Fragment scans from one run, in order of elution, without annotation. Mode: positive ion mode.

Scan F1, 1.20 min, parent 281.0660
197.0448:100;175.0392:57;235.0605:48;207.0656:44;263.0554:33;193.0499:31;245.0448:31;179.0342:23;147.0444:19;217.0500:17;195.0292:16;153.0549:12;221.0448:11;179.0705:11;205.0499:11;227.0339:10;219.0653:10;192.0420:8

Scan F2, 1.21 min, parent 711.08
322.9851:100;334.9850:50;321.9776:35;418.0206:18;333.9782:15;323.9883:13;221.0447:9;307.9617:9;419.0232:8;335.9892:8;319.9618:8;282.9896:8;281.9825:7;209.0450:7;364.9957:7;266.9587:7;352.9957:7;280.9744:6

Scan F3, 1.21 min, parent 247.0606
219.0652:100;187.0390:97;159.0441:96;215.0339:73;247.0600:65;204.0417:42;232.0365:34;191.0702:24;131.0492:23;205.0492:20;176.0469:19;229.0498:12;177.0544:11;220.0685:11;188.0427:10;160.0473:9;216.0382:8;179.0340:6

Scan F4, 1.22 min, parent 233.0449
205.0495:100;233.0444:59;177.0546:27;190.0260:23;162.0310:13;218.0210:12;206.0530:11;173.0233:9;145.0285:5;149.0598:4;176.0466:3;178.0576:2;159.0438:2;131.0493:2

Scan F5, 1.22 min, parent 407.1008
79.0217:100;167.0702:28;263.0550:15;247.0601:8;209.0450:5;98.9752:5;96.0635:4

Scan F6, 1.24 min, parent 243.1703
114.0915:100;85.0652:39;113.0599:30;131.1178:14;115.0949:5;208.1329:3;243.1705:2

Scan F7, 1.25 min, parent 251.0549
205.0494:100;233.0443:70;219.0287:36;177.0546:34;191.0337:29;175.0389:21;147.0440:12;206.0529:11;173.0233:8;234.0475:8;119.0493:7;190.0260:6;149.0597:5;192.0408:5;145.0282:4;178.0581:3;220.0322:3;218.0207:3

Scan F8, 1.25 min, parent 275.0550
159.0440:100;187.0388:88;219.0652:87;260.0314:82;275.0547:73;233.0441:63;205.0494:60;215.0338:54;247.0598:52;204.0416:36;232.0364:34;216.0413:24;191.0700:24;131.0491:23;229.0494:21;257.0444:20;179.0338:17;176.0467:17

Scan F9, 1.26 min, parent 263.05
195.0287:100;245.0443:45;175.0388:32;217.0494:28;235.0601:19;147.0440:18;230.0206:17;207.0650:16;189.0547:14;227.0339:12;202.0257:11;220.0371:10;63.9099:10;79.0217:9;193.0495:9;161.0596:8;192.0417:8;196.0320:7

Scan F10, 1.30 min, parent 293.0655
219.0652:100;247.0597:89;159.0439:81;187.0387:77;221.0441:77;215.0333:69;193.0493:57;263.0544:48;275.0551:43;85.0287:43;153.0182:43;205.0496:38;195.0288:34;191.0337:31;293.0666:28;204.0411:27;233.0431:26;216.0403:25

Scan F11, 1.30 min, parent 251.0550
205.0493:100;233.0442:68;219.0285:35;177.0544:33;191.0336:27;175.0387:18;147.0440:13;206.0529:10;234.0483:8;173.0228:7;190.0256:7;119.0491:5;145.0282:5;192.0391:4;149.0596:4;220.0325:4;163.0388:4;91.0576:3

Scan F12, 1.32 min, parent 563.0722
241.9504:100;265.9508:94;119.0491:63;540.0562:55;367.9821:49;288.0076:45;341.9816:30;316.0021:29;331.9973:29;277.9500:25;266.9574:24;314.9943:24;291.9647:21;302.9941:20;208.9895:20;359.9915:18;309.9763:15;307.9607:15

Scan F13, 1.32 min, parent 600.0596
265.9503:100;540.0553:100;241.9509:86;367.9825:73;119.0491:62;371.0427:50;288.0075:47;341.9826:43;331.9980:34;359.9908:29;316.0017:28;277.9507:25;314.9945:25;306.0186:22;281.0101:22;291.9666:22;302.9941:21;266.9574:21

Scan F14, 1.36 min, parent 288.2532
102.0916:100;288.2530:40;202.1800:20;62.0606:11;153.0181:8;69.0705:7;85.0652:5;184.1698:4;128.1070:3;103.0947:3;123.1169:3

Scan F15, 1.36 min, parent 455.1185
153.0180:100;64.9194:22;140.0466:18;109.0282:6;155.0706:5;97.0289:4;338.1010:4;147.0439:4;203.0715:4;85.0289:4;231.0649:4;372.1603:4;400.4694:4;123.0418:4

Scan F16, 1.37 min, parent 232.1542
114.0915:100;214.1435:27;132.1018:19;101.0600:6;205.0490:5;115.0946:5;55.0550:5;96.0811:5;203.0707:4;204.0735:4;115.0543:3;69.0705:3;143.0488:3;115.0753:3;215.1473:2;83.0495:2;177.0545:2

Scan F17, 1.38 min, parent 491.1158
491.1147:100;337.0521:15;153.0180:8;245.1202:4;98.9755:3;420.0504:3;261.0989:3

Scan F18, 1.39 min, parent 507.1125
507.1099:100;192.0389:68;330.9531:44;153.0178:43;192.0025:23;315.8254:13;193.0470:11;145.0479:11;362.1429:10;310.8448:10;124.8844:9;50.9650:9;113.9541:9

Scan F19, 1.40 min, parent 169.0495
141.0545:100;169.0494:37;109.0286:28;155.0338:20;126.0312:17;142.0579:6;81.0340:5;154.0259:4;127.0396:3;111.0443:2;111.0077:2;134.9199:2

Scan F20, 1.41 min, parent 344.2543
114.0915:100;227.1751:34;131.1178:19;326.2434:17;244.2015:13;228.1591:12;327.2255:11;89.0601:10;96.0811:7;115.0948:4;214.1441:4;69.0704:3;228.1788:2;226.1915:2;133.0857:2

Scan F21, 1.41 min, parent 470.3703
114.0914:100;227.1751:83;357.2856:54;244.2017:52;470.3699:52;340.2586:46;209.1646:44;322.2486:34;453.3434:26;131.1178:22;96.0811:20;226.1911:19;452.3593:18;228.1593:12;339.2751:12;358.2878:9;113.1075:7;228.1791:7

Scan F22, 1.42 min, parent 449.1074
153.0181:100;261.0758:18;233.0806:14;154.0215:5;279.0853:5;207.0651:5;301.0880:4;201.0544:4;177.0544:2;235.0598:2

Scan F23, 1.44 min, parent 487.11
172.0391:100;173.0426:18;195.0287:13;116.0495:8;146.0599:3;144.0442:2

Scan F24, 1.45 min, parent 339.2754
339.2752:100;114.0915:27;227.1752:13;96.0810:9;209.1649:5;226.1911:3;113.1075:2;131.1178:2;115.0947:1;69.0703:1

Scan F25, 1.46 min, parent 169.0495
141.0545:100;109.0286:62;169.0494:35;126.0312:20;134.9195:9;81.0339:8;155.0335:6;142.0580:5;61.0113:5;111.0443:5;79.0216:4;150.9506:4;152.9301:4;154.0260:3;90.9479:3;159.0065:3;95.0495:2;111.0077:2

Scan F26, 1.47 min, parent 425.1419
425.1408:100;64.9230:10;293.0986:10;124.0394:3;217.1693:2

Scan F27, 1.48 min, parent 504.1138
172.0390:100;195.0287:14;173.0424:10;146.0603:8;116.0497:5;148.0390:2

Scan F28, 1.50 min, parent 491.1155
491.1138:100;64.4113:38;64.4078:10;223.3776:5;193.7134:5;317.4236:4;102.1381:4;96.7672:4;81.2351:4;65.8739:4;57.3393:4;120.4335:4;64.1862:4;66.4459:4;113.8158:4

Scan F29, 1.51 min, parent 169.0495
141.0544:100;169.0492:36;109.0285:30;126.0311:19;111.0441:15;81.0338:6;93.0338:6;134.9196:6;142.0577:6;125.0597:5;155.0337:4;114.0914:4;65.0391:4;154.0258:4;151.0386:3;61.0112:3;79.0217:2

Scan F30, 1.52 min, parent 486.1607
172.0391:100;153.0181:21;195.0282:13;173.0412:9;374.0831:5;116.0499:5;155.0702:3

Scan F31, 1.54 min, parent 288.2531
288.2528:100;184.1694:38;102.0915:38;202.1798:33;62.0606:26;188.1642:20;69.0703:9;84.0812:5;148.1330:4;85.0650:3;203.1829:3;128.1067:3;123.1168:2;185.1733:2;146.1171:2;103.0948:1;189.1681:1;232.1908:1

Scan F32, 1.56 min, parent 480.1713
169.0493:100;137.0231:40;85.0288:17;73.0289:10;97.0287:10;133.0495:8;115.0390:6;57.0342:6;170.0527:6;127.0392:5;69.0340:4;55.0184:3;145.0492:2;87.0443:2;138.0263:2

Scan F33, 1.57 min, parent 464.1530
464.1529:100;317.1205:57;275.1100:22;318.1242:5;230.0418:4;257.0998:3;170.0206:3;299.1099:3;227.0530:3;446.1428:2;276.1142:2;151.0390:2

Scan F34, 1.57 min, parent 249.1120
249.1118:100;159.0803:75;187.0751:54;204.0779:32;131.0855:32;189.0907:28;161.0959:25;231.1012:23;129.0699:21;171.0803:17;157.0647:17;216.0782:13;199.0750:10;143.0857:9;160.0834:9;170.0719:9;145.0645:8;221.1160:8

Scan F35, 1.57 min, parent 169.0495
141.0544:100;137.0232:77;169.0493:41;109.0286:28;126.0312:18;81.0339:6;142.0580:6;138.0265:4;111.0442:4;154.0258:3;155.0339:3;110.0373:3;111.0078:3;64.0403:3;134.9196:3

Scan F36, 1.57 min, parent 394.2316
394.2310:100;266.1835:28;267.1869:2;377.2026:1;376.2206:1

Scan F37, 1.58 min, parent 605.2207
443.1673:100;605.2200:95;444.1706:44;427.1352:31;442.1578:20;428.1425:20;411.1414:18;185.0420:11;412.1435:4;429.1451:4;445.1743:3;409.1263:3;257.0779:3;275.0887:3;397.1245:2

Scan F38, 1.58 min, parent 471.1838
471.1833:100;234.0859:99;259.0782:25;441.1725:19;185.0419:17;113.0211:15;235.0914:14;277.1042:14;203.0527:9;440.1648:9;201.0368:8;112.0134:6;95.0107:6;219.0620:5;84.0187:5;202.0442:4;442.1758:4;309.1302:4

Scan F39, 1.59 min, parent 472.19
234.0859:100;472.1867:42;235.0903:28;259.0783:25;185.0417:20;441.1719:19;113.0212:16;277.1046:14;203.0520:9;219.0623:9;201.0365:8;95.0105:8;442.1766:7;440.1642:7;112.0133:7;172.0394:7;126.0284:5;157.0473:4

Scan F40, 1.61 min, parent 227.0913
181.0492:100;73.0289:40;140.0466:40;155.0700:36;209.0805:16;123.0440:10;182.0530:7;114.0915:5;55.0185:5;167.0033:4;203.9378:3;156.0734:3;179.0702:3;141.0506:2;167.0700:2;95.0494:2;227.0904:2

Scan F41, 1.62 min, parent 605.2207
443.1658:100;605.2168:81;427.1370:25;411.1435:20;442.1585:18;215.0143:15;205.9268:15;59.9657:14;59.9125:14

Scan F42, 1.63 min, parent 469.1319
317.0839:100;469.1310:81;337.0890:13;229.0678:12;318.0875:10;175.0363:9;185.0418:7;437.1048:3;275.0732:2;155.0312:2

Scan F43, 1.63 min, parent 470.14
317.0839:100;470.1344:38;318.0873:25;229.0679:13;337.0891:12;175.0363:9;185.0420:8;338.0926:5;319.0887:4;437.1035:3;230.0709:3;275.0730:2;234.0863:2;153.0176:2

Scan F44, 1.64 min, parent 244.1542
114.0914:100;85.0652:70;113.0599:43;132.1018:17;70.0657:8;115.0948:5;227.0223:4;73.0289:4;121.0285:4;209.0124:3;86.0685:3;130.0862:3;97.0286:2;85.0288:2

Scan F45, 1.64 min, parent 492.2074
153.0544:100;73.0289:78;85.0288:67;97.0287:47;115.0391:38;121.0285:26;127.0391:21;133.0498:21;69.0339:19;57.0340:16;145.0496:14;61.0289:13;55.0182:4;87.0443:4;154.0580:4;398.1010:3;205.1360:3;130.1283:2

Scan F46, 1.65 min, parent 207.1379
95.0858:100;123.0805:80;149.0959:39;119.0856:27;207.1376:26;161.1323:23;189.1272:22;107.0857:18;147.1166:17;121.1012:16;67.0548:13;85.0652:11;165.1271:10;105.0700:9;184.9691:9;147.0802:8;161.0595:8;96.0891:7

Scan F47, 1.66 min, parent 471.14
318.0873:100;317.0839:71;471.1336:55;319.0889:45;338.0920:16;175.0365:12;229.0684:12;176.0396:10;230.0715:8;185.0420:7;234.0864:6;339.0938:6;320.0907:5;337.0888:5;186.0455:3;439.1100:3;305.1034:2;227.1752:2

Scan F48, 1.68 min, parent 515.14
367.0998:100;230.0422:83;515.1351:80;374.0844:76;325.0891:49;169.0470:45;170.0211:34;358.0898:28;368.1028:27;184.0368:26;185.0442:24;162.0285:23;272.0526:23;375.0878:22;231.0457:13;227.0525:13;326.0924:11;359.0937:8

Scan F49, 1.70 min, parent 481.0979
153.0181:100;233.0441:22;263.0546:15;191.0338:14;195.0287:13;197.0442:13;219.0650:9;247.0599:9;205.0492:9;245.0442:8;235.0597:6;223.0597:6;154.0215:5;209.0442:5;251.0550:5;193.0493:5;175.0390:5;207.0650:5

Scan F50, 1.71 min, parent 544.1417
374.0845:100;230.0418:96;544.1420:82;192.0391:75;397.1102:50;272.0522:33;358.0897:33;184.0369:30;169.0472:29;170.0211:28;355.1000:26;193.0467:23;513.1208:16;185.0436:16;227.0518:11;273.9802:9;514.1264:9;330.0937:5

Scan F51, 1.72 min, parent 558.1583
374.0844:100;230.0421:58;558.1580:55;411.1256:40;170.0211:21;206.0547:21;369.1156:20;207.0619:19;375.0875:12;169.0470:10;227.0518:10;272.0522:9;184.0367:9;358.0892:8;185.0434:8;262.0136:7;412.1298:5;351.1041:5

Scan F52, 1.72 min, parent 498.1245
153.0179:100;263.0544:41;233.0445:39;167.0332:32;197.0440:19;251.0542:18;191.0340:17;195.0277:15;223.0605:8;219.0655:7;154.0218:7;235.0613:7;247.0596:6;264.0584:6;205.0500:6;193.0504:6;479.2458:6;227.1757:5

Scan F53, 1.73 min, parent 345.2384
114.0914:100;228.1591:58;327.2272:22;132.1018:15;245.1854:15;227.1749:9;137.0595:7;96.0811:6;229.1626:5;115.0756:4;115.0947:4;328.2311:3;55.0548:3;214.1436:3;69.0705:3;246.1899:2;101.0600:2

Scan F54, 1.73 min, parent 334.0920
172.0391:100;146.0598:33;215.1277:12;173.0424:9;69.0341:7;116.0494:7;148.0393:5;73.0289:4;97.0286:3

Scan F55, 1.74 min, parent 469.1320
317.0839:100;469.1307:91;337.0890:15;175.0363:13;229.0685:6;185.0422:6;318.0875:6;172.0388:5;73.0287:2;146.0601:2;437.1053:2

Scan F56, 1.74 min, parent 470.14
317.0839:100;470.1340:48;318.0863:23;175.0361:17;337.0887:16;114.0913:14;172.0390:8;137.0594:7;338.0938:4;185.0420:4;229.0682:4;227.1753:4;153.0183:3;209.1633:3;244.2019:3;234.0828:3;319.0868:3;173.0431:2

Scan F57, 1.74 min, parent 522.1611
172.0390:100;146.0599:79;192.0780:15;375.1612:8;173.0418:7;69.0343:7;148.0388:6;161.0594:5;85.0287:5;170.0572:5;167.0696:4;153.0178:4;445.5424:4;145.0488:4;191.0691:4;71.0978:4;380.1044:4;180.0780:4

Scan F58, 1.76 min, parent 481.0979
153.0179:100;167.0336:81;233.0432:23;195.0281:17;137.0592:16;191.0343:15;263.0547:12;197.0437:5;219.0635:5;245.0442:5;205.0487:5;85.0287:4;251.0544:4;207.0269:4;247.0607:3;209.0445:3;187.0388:3;223.0602:3

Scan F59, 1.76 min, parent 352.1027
172.0390:100;146.0597:96;79.0217:22;69.0341:11;273.9262:10;85.0289:8;81.0336:8;109.0284:8;99.0440:6;274.7698:5

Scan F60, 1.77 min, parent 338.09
185.0418:100;175.0364:89;338.0924:52;186.0452:19;176.0396:16;237.0320:11;263.0495:9;213.0328:6;85.0287:6;305.0613:6;291.0441:6;265.0288:3;255.0438:3;261.0327:2

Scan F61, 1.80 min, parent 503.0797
172.0391:100;371.1668:31;146.0601:13;89.0600:6;135.0436:5;153.0539:5;133.0856:4;372.1726:3;317.0819:3;195.1904:3;209.1152:3;176.8441:3;96.9381:3

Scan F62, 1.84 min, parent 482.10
153.0181:100;154.0215:12;181.0493:8;85.0287:6;275.0547:5;247.0600:5;233.0439:4;209.0441:3;205.0489:3;221.0440:3;177.0186:3;219.0648:3;293.0660:2;191.0333:2;260.0323:2

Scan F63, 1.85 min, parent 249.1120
249.1119:100;159.0802:80;187.0753:55;204.0781:34;131.0855:33;189.0908:30;161.0957:22;231.1013:21;129.0697:16;157.0646:15;171.0799:14;143.0853:11;221.1170:10;160.0840:9;216.0776:9;188.9252:6;199.0753:5;188.0807:5

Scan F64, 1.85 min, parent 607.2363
445.1828:100;189.0520:49;607.2357:30;444.1749:16;446.1862:14;190.0583:7;429.1513:6;430.1579:3

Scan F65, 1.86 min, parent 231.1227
83.0859:100;111.0806:41;175.0960:17;157.0856:16;55.0548:16;57.0342:14;69.0704:13;64.0146:12;153.0188:10;64.0108:6;129.0910:6;84.0892:6;93.0700:6;231.1226:5;139.0751:5;121.0648:5;95.0859:2;87.0809:2

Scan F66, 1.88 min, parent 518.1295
172.0390:100;209.0441:35;146.0600:14;173.0425:8;145.0493:5;85.0288:4;148.0389:3;116.0492:3;103.0391:3;210.0474:2;191.0338:2

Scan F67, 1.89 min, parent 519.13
172.0392:100;209.0444:32;173.0428:20;146.0601:13;210.0477:8;145.0494:6;116.0496:4;85.0289:4;148.0392:4;103.0395:2;147.0634:2;191.0340:2

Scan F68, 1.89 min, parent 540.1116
332.0737:100;540.1121:100;272.0529:59;170.0211:57;230.0431:38;216.0030:22;316.0789:21;393.0783:18;351.0681:17;231.0274:13;525.0901:12;333.0772:10;184.0366:10;309.0448:9;332.1121:4;242.0296:4;298.0690:3;248.0393:3

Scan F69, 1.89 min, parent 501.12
172.0392:100;209.0444:36;173.0427:16;116.0496:7;210.0477:6;177.0181:2;144.0442:2

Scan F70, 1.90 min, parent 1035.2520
172.0391:100;209.0443:45;146.0600:12;145.0494:9;173.0427:6;116.0495:4;85.0288:3;190.0496:3;103.0393:3;251.0548:3;210.0475:2;148.0392:2

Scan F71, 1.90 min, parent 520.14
172.0391:100;173.0426:64;209.0444:34;210.0477:22;146.0603:17;147.0632:8;174.0447:7;116.0492:6;148.0391:5;145.0494:5;85.0287:5;211.0498:4;103.0393:4;117.0527:3

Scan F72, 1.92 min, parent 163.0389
68.9977:100;163.0388:38;121.0285:36;84.9601:11;95.0495:9;107.0494:2;135.0441:2;70.0010:2;122.0318:2;63.8976:2

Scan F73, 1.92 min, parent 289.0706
121.0285:100;109.0287:68;81.0340:15;127.0390:15;63.9379:12;122.0320:5;199.1328:3;110.0321:3

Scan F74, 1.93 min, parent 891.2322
457.1106:100;458.1138:14;63.9422:12;347.0745:3

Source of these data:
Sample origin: Euphorbiaceae
MS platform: Q-Exactive Plus
Preparation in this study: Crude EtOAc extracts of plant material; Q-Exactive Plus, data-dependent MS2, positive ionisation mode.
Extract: ethyl acetate
Material: plant crude extract
Method: Q-Exactive Plus, ddMS2, positive mode
Setting: New Caledonia
Project: New Caledonian Euphorbiaceae part1
